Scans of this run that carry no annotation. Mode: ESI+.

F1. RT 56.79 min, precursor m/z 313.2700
strong (>30%): 91.055 149.023
medium (5-30%): 313.273 292.084
weak (<5%): 92.058 95.086 71.086 83.086 57.071 85.102

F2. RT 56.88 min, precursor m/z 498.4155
strong (>30%): 171.014 239.113
medium (5-30%): 391.306 475.400 155.019 223.118 153.003 407.301
weak (<5%): 221.102 89.060 331.263 87.045 133.086 476.402 194.030 240.113

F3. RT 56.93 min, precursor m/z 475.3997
strong (>30%): 171.014 239.113 475.400 391.306
medium (5-30%): 223.118 155.019 153.003 221.102 407.300
weak (<5%): 194.030 457.390 240.115 392.308 389.289

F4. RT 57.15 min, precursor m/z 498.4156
strong (>30%): 171.014 239.113
medium (5-30%): 391.305 475.399 155.019 223.118 153.003 407.301
weak (<5%): 221.102 87.045 240.114 476.402 172.013 89.060 392.308 194.030

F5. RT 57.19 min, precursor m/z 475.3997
strong (>30%): 171.014 239.113 475.400 391.306
medium (5-30%): 223.118 155.019 153.003 407.301
weak (<5%): 221.102 441.321 313.274 240.114 194.030

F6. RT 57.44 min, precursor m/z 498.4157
strong (>30%): 171.014 239.113
medium (5-30%): 391.306 475.400 153.003 155.019 223.118 221.102 407.300
weak (<5%): 89.060 133.086 87.045 194.030 137.008

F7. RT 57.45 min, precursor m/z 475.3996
strong (>30%): 171.014 239.113 391.306 475.400
medium (5-30%): 223.118 155.019 153.003 407.301 221.102
weak (<5%): 392.308 240.114 172.013

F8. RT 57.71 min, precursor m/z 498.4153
strong (>30%): 171.014 239.113
medium (5-30%): 391.305 475.399 153.003 155.019 223.118 221.102 89.060 407.300
weak (<5%): 87.045 133.086 476.403 392.307 389.290 137.008 172.012 240.114

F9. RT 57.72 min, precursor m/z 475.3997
strong (>30%): 171.014 239.113 475.400 391.306
medium (5-30%): 223.118 155.019 153.003 407.300
weak (<5%): 221.102 194.030 392.308 457.387 240.113 307.263

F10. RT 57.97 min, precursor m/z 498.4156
strong (>30%): 171.014 239.113
medium (5-30%): 391.306 475.400 155.019 223.118 153.003 407.301 221.102
weak (<5%): 476.402 87.045 194.030 89.060 392.309 240.114 172.013

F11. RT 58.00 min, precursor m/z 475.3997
strong (>30%): 171.014 239.113 475.400
medium (5-30%): 391.306 223.118 155.019 153.003 407.301 221.102
weak (<5%): 307.263 194.030 392.307 172.013

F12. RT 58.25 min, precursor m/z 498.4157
strong (>30%): 171.014 239.113
medium (5-30%): 391.306 475.400 153.003 223.118 155.019 221.102 407.301
weak (<5%): 87.045 137.008 172.013 476.402

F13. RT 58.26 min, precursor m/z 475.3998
strong (>30%): 171.014 239.113 475.400 391.306
medium (5-30%): 223.118 155.019 153.003 407.301 221.102
weak (<5%): 307.263 457.389 194.030 392.308

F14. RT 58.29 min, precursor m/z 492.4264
strong (>30%): 475.400 239.113 171.014
medium (5-30%): 391.306 451.318 223.118 476.402 221.102 59.061 457.388 407.300
weak (<5%): 155.019 153.003 452.321 392.309 389.289

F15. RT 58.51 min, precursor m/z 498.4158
strong (>30%): 171.014 239.113
medium (5-30%): 391.305 475.400 223.118 155.019 153.003 407.301 221.102
weak (<5%): 87.045 194.030 476.402 392.308 240.114 172.013

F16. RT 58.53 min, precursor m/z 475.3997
strong (>30%): 362.188 171.014 363.191 418.250 239.113
medium (5-30%): 419.254 475.400 391.305 306.125 223.118 155.019 153.003
weak (<5%): 407.300 307.129 364.194 221.102 307.263

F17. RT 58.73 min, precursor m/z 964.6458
strong (>30%): 474.313 418.250 362.188
medium (5-30%): 475.317
weak (<5%): 419.254

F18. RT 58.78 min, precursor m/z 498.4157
strong (>30%): 171.014 239.113
medium (5-30%): 391.306 475.399 153.003 155.019 223.118 221.102 407.301
weak (<5%): 194.030 137.008 87.045 476.402

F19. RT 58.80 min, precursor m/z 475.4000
strong (>30%): 362.188 363.191 418.250
medium (5-30%): 171.014 239.113 419.254 306.125 475.400 391.306
weak (<5%): 223.118 155.019 307.129 153.003 364.194

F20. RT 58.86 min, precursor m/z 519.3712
strong (>30%): 299.061 418.250 167.055 307.263 362.187
medium (5-30%): 474.313 344.976 415.037 91.058 149.045 300.062 308.266 281.051 359.028 239.095 477.400 223.064 173.011
weak (<5%): 309.279 245.226 416.036 241.109 73.048 59.061 225.043 478.401 89.060 519.364

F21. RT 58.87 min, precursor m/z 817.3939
strong (>30%): 391.190 323.127
medium (5-30%): 335.127 392.193
weak (<5%): 69.071 349.143 184.073 324.131

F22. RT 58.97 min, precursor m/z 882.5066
strong (>30%): 391.190 323.127
medium (5-30%): 335.127 392.193 418.250 362.187
weak (<5%): 69.071 349.143 324.130 376.320 863.805 474.314

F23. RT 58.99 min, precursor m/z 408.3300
strong (>30%): 391.190 323.127 335.127
medium (5-30%): 349.143 69.071
weak (<5%): 408.325

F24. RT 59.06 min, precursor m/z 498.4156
strong (>30%): 171.014 239.113
medium (5-30%): 391.305 475.399 155.019 223.118 153.003 407.300
weak (<5%): 221.102 476.402 392.308 240.114 194.030 172.013 362.112

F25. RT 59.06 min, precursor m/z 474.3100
strong (>30%): 362.187 418.250 363.116
medium (5-30%): 364.120 171.014 306.125 362.112 239.113 432.186
weak (<5%): 363.191 474.313 391.305 307.263 419.254

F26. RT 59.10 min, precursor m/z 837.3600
strong (>30%): 362.112 431.182 363.119
medium (5-30%): 429.167 430.170
weak (<5%): 401.172 432.186

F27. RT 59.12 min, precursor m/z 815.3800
strong (>30%): 391.190 389.174 323.127
medium (5-30%): 184.073 335.127 390.178 392.193
weak (<5%): 69.071 349.143 185.077

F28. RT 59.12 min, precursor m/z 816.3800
strong (>30%): 391.190 323.127
medium (5-30%): 389.174 335.127 392.193 390.178
weak (<5%): 184.073 69.071 349.143 324.131

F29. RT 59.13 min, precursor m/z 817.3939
strong (>30%): 391.190 323.127
medium (5-30%): 335.127 392.193
weak (<5%): 349.143 69.071 390.178 389.174 324.131

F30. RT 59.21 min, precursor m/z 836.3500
strong (>30%): 429.167 430.170
medium (5-30%): 362.112 431.182 363.120
weak (<5%): 283.263

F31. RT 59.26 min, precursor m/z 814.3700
strong (>30%): 389.174
medium (5-30%): 390.178 184.073 391.190 323.128

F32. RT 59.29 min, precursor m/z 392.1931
strong (>30%): 392.193 335.127 323.128
medium (5-30%): 336.131 349.143 324.131 350.147 149.022
weak (<5%): 69.070 69.072 373.178

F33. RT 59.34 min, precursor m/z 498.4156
strong (>30%): 171.014 239.113
medium (5-30%): 391.306 475.400 155.019 223.118 153.003 407.301 221.102
weak (<5%): 476.402 172.013 240.114 392.308

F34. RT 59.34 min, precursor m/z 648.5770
strong (>30%): 283.263
medium (5-30%): 311.294 297.279
weak (<5%): 284.266 89.060 85.102 71.086

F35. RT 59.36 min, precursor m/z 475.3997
strong (>30%): 171.014 239.113 391.306 475.400 362.188
medium (5-30%): 223.118 155.019 381.315 418.250 363.191 153.003 407.301 69.071 419.253 257.190 221.102
weak (<5%): 306.125 125.133 83.086 307.263 207.138 392.307 427.322 457.386

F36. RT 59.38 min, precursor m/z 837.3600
strong (>30%): 362.112 431.183 363.120
medium (5-30%): 429.167 430.170
weak (<5%): 401.172 432.186

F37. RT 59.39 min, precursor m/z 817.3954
strong (>30%): 391.190 323.128
medium (5-30%): 335.128 392.194 390.178 389.175 324.131
weak (<5%): 349.143 69.071 184.073

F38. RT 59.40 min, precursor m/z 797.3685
strong (>30%): 389.174 391.190 184.073
medium (5-30%): 323.128 390.178 335.127 162.956
weak (<5%): 392.194 349.144 86.097 69.071 309.278

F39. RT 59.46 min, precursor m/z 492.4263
strong (>30%): 475.399 239.113 171.014
medium (5-30%): 391.305 223.118 221.102 476.402 457.388 418.250 407.300
weak (<5%): 451.318 153.003 155.019 362.188 59.061 419.253

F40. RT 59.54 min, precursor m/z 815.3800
strong (>30%): 389.174 184.073 391.190 323.127
medium (5-30%): 390.178 335.128 392.194 185.077 599.503
weak (<5%): 355.070 69.071 349.143 86.097 299.062

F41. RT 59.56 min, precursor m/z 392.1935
strong (>30%): 392.193 335.127 323.127
medium (5-30%): 336.131 349.143 149.023 324.131 350.146 69.070
weak (<5%): 71.086 167.034

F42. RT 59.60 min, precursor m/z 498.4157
strong (>30%): 171.014 239.113
medium (5-30%): 391.306 475.400 155.019 223.118 153.003 407.301 221.102
weak (<5%): 476.402 392.308 240.114 172.013

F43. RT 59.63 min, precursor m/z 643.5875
strong (>30%): 171.014 391.306
medium (5-30%): 153.003 407.301 155.019 643.587 389.290
weak (<5%): 89.060 392.308 133.086 137.008

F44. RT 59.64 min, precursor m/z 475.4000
strong (>30%): 171.014 239.113 475.400
medium (5-30%): 391.306 223.118 155.019 153.003 362.188 407.301 221.102
weak (<5%): 363.191 418.251 381.315 389.289 69.071

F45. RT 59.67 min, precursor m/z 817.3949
strong (>30%): 391.190 323.128
medium (5-30%): 335.128 184.073 392.194 389.174 390.178
weak (<5%): 297.279 324.131 69.071 349.144 89.060

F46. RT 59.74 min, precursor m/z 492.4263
strong (>30%): 475.399 239.113 171.014
medium (5-30%): 391.305 223.118 476.402 407.301 457.388
weak (<5%): 221.102 155.019 153.003 392.308

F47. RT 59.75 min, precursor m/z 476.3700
strong (>30%): 171.014 239.113
medium (5-30%): 391.305 223.118 155.019 153.003 392.308 172.013 381.315 240.114 221.102 309.278 69.071 407.300
weak (<5%): 257.190 125.133 363.191 137.008 83.086 207.138 224.119 408.303

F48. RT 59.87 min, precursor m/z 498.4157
strong (>30%): 171.014 239.113
medium (5-30%): 391.305 475.399 153.003 155.019 223.118 221.102 407.300
weak (<5%): 137.008 392.308 476.402 240.114

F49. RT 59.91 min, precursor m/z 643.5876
strong (>30%): 171.014 391.306
medium (5-30%): 153.003 643.587 407.301 155.019 392.308 389.289
weak (<5%): 309.279 172.013 89.060 137.009

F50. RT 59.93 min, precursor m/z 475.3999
strong (>30%): 171.014 239.113 475.400 391.306
medium (5-30%): 223.118 155.019 153.003 362.188 407.301 221.102
weak (<5%): 240.114 433.308 363.191 172.013 418.250 392.309 309.279 434.311

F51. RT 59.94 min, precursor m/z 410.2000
strong (>30%): 323.127 391.190 335.127 392.193 324.131
medium (5-30%): 69.071 336.131 349.143 191.106 350.146 393.315
weak (<5%): 83.086 125.133 267.174 267.065

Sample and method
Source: Aspergillus nidulans
Instrument: Q Exactive
Preparation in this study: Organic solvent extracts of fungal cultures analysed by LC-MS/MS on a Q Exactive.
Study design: Aspergillus nidulans wild type is compared with a strain in which the histone deacetylase RpdA is knocked down, to see how HDAC loss changes the secondary metabolome. Three biological replicates of each strain were extracted with organic solvent.
Genotype: wild type
Extract: organic solvent extract
Strain: FGSC A4
Title: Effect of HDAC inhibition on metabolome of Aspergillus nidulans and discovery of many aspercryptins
